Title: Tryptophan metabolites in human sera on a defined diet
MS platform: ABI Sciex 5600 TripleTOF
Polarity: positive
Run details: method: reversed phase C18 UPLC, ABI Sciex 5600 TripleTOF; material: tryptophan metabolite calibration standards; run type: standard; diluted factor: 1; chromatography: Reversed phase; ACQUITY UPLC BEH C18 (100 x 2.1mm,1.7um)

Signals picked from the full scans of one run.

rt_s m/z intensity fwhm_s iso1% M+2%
143 182.139 5.2e1 25 - -
145 197.146 8.8e1 18 - -
145 108.090 7.3e1 25 - -
145 161.114 7.0e1 41 - -
145 121.076 6.9e1 55 - -
145 57.938 5.8e1 87 - -
145 100.048 5.2e1 21 - -
145 207.158 4.7e1 32 - -
147 121.112 2.1e2 12 - -
147 214.919 2.0e2 16 - -
147 209.962 2.0e2 34 - -
147 181.001 1.8e2 12 - -
147 100.084 1.7e2 14 - -
147 158.481 1.6e2 7 - -
147 168.937 1.6e2 12 - -
147 179.125 1.5e2 14 - -
147 102.022 1.5e2 12 - -
147 108.971 1.5e2 9 - -
147 224.093 1.4e2 30 - -
147 81.943 1.3e2 9 - -
147 153.070 1.2e2 37 - -
147 197.114 1.2e2 21 - -
147 113.143 1.2e2 30 - -
147 111.091 1.1e2 9 - -
147 147.057 1.1e2 11 - -
147 168.125 1.0e2 14 - -
147 201.910 9.9e1 18 - -
147 230.128 9.9e1 14 - -
147 95.057 9.4e1 18 - -
147 113.071 8.8e1 39 - -
147 174.097 8.6e1 71 - -
147 105.965 8.1e1 76 - -
147 131.943 8.0e1 57 - -
147 148.992 7.5e1 44 - -
147 145.049 7.4e1 37 - -
147 175.058 6.1e1 16 - -
150 87.951 2.2e2 25 - -
150 245.915 2.2e2 48 - -
150 218.953 2.0e2 30 - -
150 86.067 1.4e2 12 - -
150 133.943 1.4e2 80 - -
150 230.920 9.9e1 69 - -
150 79.006 7.5e1 62 - -
150 157.112 7.4e1 25 - -
150 265.896 7.1e1 25 - -
150 87.931 6.7e1 48 - -
150 105.043 6.6e1 18 - -
150 70.070 4.5e1 39 - -
152 182.982 2.4e2 9 - -
152 111.054 2.2e2 12 - -
152 207.197 2.1e2 12 - -
152 260.968 1.9e2 34 - -
152 371.362 1.9e2 16 - -
152 369.365 1.9e2 14 - -
152 103.967 1.9e2 34 - -
152 385.350 1.8e2 18 - -
152 290.897 1.8e2 32 - -
152 172.114 1.8e2 18 - -
152 141.997 1.8e2 14 - -
152 141.083 1.8e2 21 - -
152 163.093 1.7e2 14 - -
152 257.277 1.6e2 28 - -
152 247.920 1.6e2 41 - -
152 177.075 1.5e2 18 - -
152 255.263 1.5e2 12 - -
152 150.093 1.5e2 16 - -
152 187.001 1.5e2 21 - -
152 186.006 1.5e2 21 - -
152 214.131 1.4e2 11 - -
152 206.009 1.3e2 39 - -
152 91.512 1.3e2 44 - -
152 268.134 1.1e2 28 - -
152 174.132 1.1e2 34 - -
152 85.108 1.1e2 62 - -
152 263.893 9.1e1 23 - -
154 171.167 1.2e2 62 - -
154 160.114 8.0e1 16 - -
154 213.911 6.1e1 30 - -
157 179.002 1.6e2 25 - -
157 356.114 1.5e2 21 - -
157 163.130 1.2e2 69 - -
157 197.925 1.2e2 16 - -
157 166.103 1.1e2 18 - -
157 174.004 9.2e1 23 - -
157 235.969 8.3e1 23 - -
157 162.988 7.3e1 14 - -
157 123.093 6.2e1 39 - -
161 185.112 1.4e2 53 - -
161 251.195 1.3e2 28 - -
161 243.992 1.3e2 14 - -
161 227.164 1.2e2 30 - -
161 151.127 1.2e2 41 - -
161 132.114 1.1e2 46 - -
161 152.086 9.8e1 48 - -
161 180.129 8.8e1 21 - -
161 82.020 7.2e1 80 - -
161 70.947 6.0e1 39 - -
166 160.977 1.4e2 53 - -
170 195.143 2.1e2 28 - -
170 245.883 1.9e2 18 - -
170 230.130 1.4e2 7 - -
170 197.149 1.3e2 14 - -
170 224.098 1.1e2 14 - -
170 140.086 1.1e2 23 - -
170 181.112 1.0e2 18 - -
170 165.108 9.8e1 41 - -
170 192.123 9.3e1 25 - -
170 139.089 9.2e1 28 - -
170 175.128 9.1e1 18 - -
170 157.101 7.4e1 21 - -
170 223.193 7.2e1 9 - -
170 133.041 7.0e1 23 - -
170 175.058 6.1e1 25 - -
170 225.147 4.5e1 16 - -
173 129.068 1.0e2 21 - -
173 111.091 5.6e1 32 - -
173 156.082 5.5e1 53 - -
175 85.002 1.1e2 28 - -
175 170.099 1.1e2 21 - -
175 75.049 9.7e1 25 - -
175 53.943 6.9e1 60 - -
177 131.131 1.1e2 16 - -
177 142.102 7.2e1 18 - -
177 188.114 6.1e1 30 - -
177 143.006 6.0e1 18 - -
177 159.130 5.7e1 32 - -
180 239.118 2.0e2 25 - -
180 373.151 1.7e2 21 - -
180 197.986 1.7e2 16 - -
180 230.917 1.6e2 46 - -
180 132.977 1.5e2 18 - -
180 187.979 1.5e2 21 - -
180 243.996 1.0e2 14 - -
180 161.982 1.0e2 9 - -
180 225.940 1.0e2 32 - -
180 143.949 9.8e1 28 - -
180 155.195 9.8e1 34 - -
180 138.070 9.5e1 30 - -
180 191.127 9.2e1 41 - -
180 163.127 8.9e1 23 - -
180 199.191 8.4e1 23 - -
180 182.107 6.9e1 14 - -
180 145.049 4.9e1 9 - -
180 102.064 3.8e1 16 - -
182 146.948 1.2e2 44 - -
182 147.967 7.8e1 51 - -
182 80.030 6.4e1 16 - -
184 128.083 2.2e2 9 - -
184 270.310 2.0e2 23 - -
184 138.002 1.9e2 11 - -
184 279.129 1.6e2 11 - -
184 253.985 1.4e2 34 - -
184 189.148 1.4e2 34 - -
184 245.916 1.4e2 11 - -
184 201.147 1.4e2 28 - -
184 172.114 1.3e2 25 - -
184 213.144 1.1e2 21 - -
184 144.997 1.1e2 25 - -
184 105.080 1.0e2 28 - -
184 114.065 9.0e1 41 - -
184 224.093 8.8e1 14 - -
184 109.038 8.4e1 37 - -
184 160.079 7.0e1 41 - -
184 238.966 6.8e1 23 - -
184 183.089 6.6e1 18 - -
184 113.951 6.3e1 16 - -
184 163.054 5.7e1 21 - -
186 234.891 8.8e1 23 - -
186 223.970 8.0e1 21 - -
186 219.924 7.6e1 16 - -
186 188.957 7.5e1 30 - -
186 185.945 5.9e1 11 - -
189 197.928 9.2e1 14 - -
191 209.961 1.3e2 30 - -
191 179.128 8.6e1 18 - -
191 137.146 5.8e1 23 - -
193 184.984 8.8e1 18 - -
196 206.047 1.8e2 83 - -
196 253.938 1.5e2 23 - -
196 162.992 5.5e1 16 - -
198 235.196 2.3e2 99 - -
198 383.342 1.9e2 25 - -
198 246.890 1.6e2 28 - -
198 392.338 1.6e2 39 - -
198 279.193 1.5e2 44 - -
198 220.140 1.4e2 21 - -
198 253.209 1.3e2 44 - -
198 336.168 1.2e2 11 - -
198 211.133 9.6e1 44 - -
198 173.980 8.0e1 64 - -
198 155.125 7.4e1 18 - -
198 169.927 6.6e1 32 - -
198 165.080 6.5e1 18 - -
198 150.143 6.0e1 11 - -
198 177.073 5.9e1 21 - -
198 234.972 5.7e1 21 - -
198 129.116 5.6e1 18 - -
198 153.143 4.8e1 28 - -
203 184.906 1.5e2 25 - -
203 218.131 1.0e2 60 - -
